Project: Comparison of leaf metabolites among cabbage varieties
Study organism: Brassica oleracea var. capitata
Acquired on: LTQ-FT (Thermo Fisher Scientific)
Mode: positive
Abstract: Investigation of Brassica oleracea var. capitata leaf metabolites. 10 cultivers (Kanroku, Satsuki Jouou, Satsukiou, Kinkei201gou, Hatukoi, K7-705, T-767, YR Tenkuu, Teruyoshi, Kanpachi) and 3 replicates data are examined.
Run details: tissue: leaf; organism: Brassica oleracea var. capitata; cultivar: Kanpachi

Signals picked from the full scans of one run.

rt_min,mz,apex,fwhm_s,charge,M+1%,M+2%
55.87,811.902,1.7e4,16,-,-,-
55.87,541.616,7.3e3,21,-,-,-
55.87,1336.879,5.9e3,21,-,-,-
55.87,829.894,4.5e3,13,-,-,-
55.89,312.998,3.3e4,8,-,-,-
55.89,810.843,1.7e4,23,-,-,-
55.89,309.986,1.4e4,11,-,-,-
55.89,269.948,1.3e4,15,-,-,-
55.89,609.314,1.3e4,19,1,26,-
55.89,497.747,1.0e4,5,-,-,-
55.89,819.918,9.3e3,11,-,-,-
55.89,378.027,9.1e3,15,-,-,-
55.89,1115.024,8.6e3,10,-,-,-
55.89,1218.471,4.9e3,16,-,-,-
55.89,540.957,4.1e3,19,-,-,-
55.89,308.016,3.2e3,11,-,-,-
55.92,307.989,2.3e4,15,-,-,-
55.92,570.827,1.1e4,11,-,-,-
55.92,811.942,9.4e3,8,-,-,-
55.92,540.597,8.5e3,13,3,59,-
55.92,821.391,8.1e3,16,-,-,-
55.92,308.998,8.0e3,29,-,-,-
55.92,625.256,6.5e3,10,-,-,-
55.92,812.380,6.4e3,11,-,-,-
55.92,1125.655,6.3e3,26,-,-,-
55.92,546.278,5.2e3,20,-,-,-
55.92,1119.654,4.4e3,26,-,-,-
55.92,818.879,4.3e3,16,-,-,-
55.92,625.230,4.1e3,11,-,-,-
56.00,312.998,1.6e4,7,-,-,-
56.06,533.266,4.0e3,11,-,-,-
56.09,1124.723,1.2e4,46,-,-,-
56.09,1114.525,8.0e3,5,-,-,-
56.09,810.477,5.2e3,8,-,-,-
56.11,309.986,1.0e4,23,-,-,-
56.11,1217.607,5.3e3,13,-,-,-
56.11,1124.538,5.0e3,23,-,-,-
56.11,1126.051,4.1e3,20,-,-,-
56.11,312.992,3.2e3,18,-,-,-
56.14,235.186,4.5e3,16,-,-,-
56.16,378.040,7.2e3,23,-,-,-
56.16,835.414,6.7e3,8,-,-,-
56.16,1102.559,5.9e3,23,-,-,-
56.16,1361.330,5.4e3,10,-,-,-
56.16,223.495,5.0e3,10,-,-,-
56.16,1141.662,4.5e3,15,-,-,-
56.19,235.183,2.4e4,16,-,-,-
56.19,1115.024,5.2e3,16,-,-,-
56.19,1115.523,3.2e3,16,-,-,-
56.22,1123.054,7.8e3,18,-,-,-
56.22,267.946,6.3e3,23,-,-,-
56.22,540.920,3.2e3,8,-,-,-
56.36,235.176,2.9e4,33,-,-,-
56.36,380.032,1.9e4,7,-,-,-
56.36,379.038,1.1e4,18,-,-,-
56.36,223.497,5.6e3,26,-,-,-
56.38,235.178,4.1e4,10,-,-,-
56.38,818.899,1.5e4,7,-,-,-
56.38,1102.620,1.1e4,47,1,39,-
56.38,310.994,8.6e3,15,-,-,-
56.38,834.391,5.6e3,13,-,-,-
56.41,266.957,6.0e3,21,-,-,-
56.41,835.413,5.5e3,13,-,-,-
56.44,822.412,6.2e3,17,-,-,-
56.44,265.956,4.6e3,10,-,-,-
56.44,1126.550,3.1e3,15,-,-,-
56.46,1220.569,4.4e3,12,-,-,-
56.58,580.275,4.7e3,21,-,-,-
56.58,376.021,2.8e3,16,-,-,-
56.58,1219.528,2.5e3,13,-,-,-
56.60,608.275,1.4e4,16,-,-,-
56.60,818.368,1.2e4,11,-,-,-
56.60,819.919,1.2e4,13,-,-,-
56.60,829.392,1.0e4,13,-,-,-
56.60,540.593,5.2e3,23,3,81,-
56.60,280.006,5.0e3,16,-,-,-
56.60,611.311,3.7e3,16,-,-,-
56.60,541.293,3.6e3,11,-,-,-
56.63,1102.674,3.9e4,13,-,-,-
56.63,235.183,3.8e4,6,-,-,-
56.63,380.033,3.6e4,15,1,18,-
56.63,497.747,1.1e4,10,-,-,-
56.63,540.958,8.0e3,11,-,-,-
56.63,1361.218,7.9e3,18,2,83,-
56.63,818.436,7.3e3,21,-,-,-
56.63,810.299,7.0e3,10,2,58,-
56.63,306.981,5.3e3,18,-,-,-
56.63,613.277,4.0e3,13,-,-,-
56.63,1118.771,3.2e3,13,-,-,-
56.68,534.936,1.5e4,13,3,66,-
56.68,1116.563,9.4e3,13,-,-,-
56.68,812.405,8.5e3,15,-,-,-
56.68,378.044,7.9e3,5,-,-,-
56.68,541.276,7.8e3,10,-,-,-
56.68,811.941,6.6e3,33,-,-,-
56.68,1125.657,6.2e3,15,-,-,-
56.68,811.962,5.2e3,16,-,-,-
56.68,1361.164,5.1e3,10,-,-,-
56.68,1218.479,4.8e3,13,-,-,-
56.68,818.333,4.4e3,13,-,-,-
56.71,265.955,3.5e4,10,-,-,-
56.77,1123.461,3.5e3,11,-,-,-
56.79,236.184,3.4e4,11,-,-,-
56.87,265.954,3.3e4,8,-,-,-
56.93,311.988,1.7e4,16,-,-,-
56.93,611.262,9.7e3,6,-,-,-
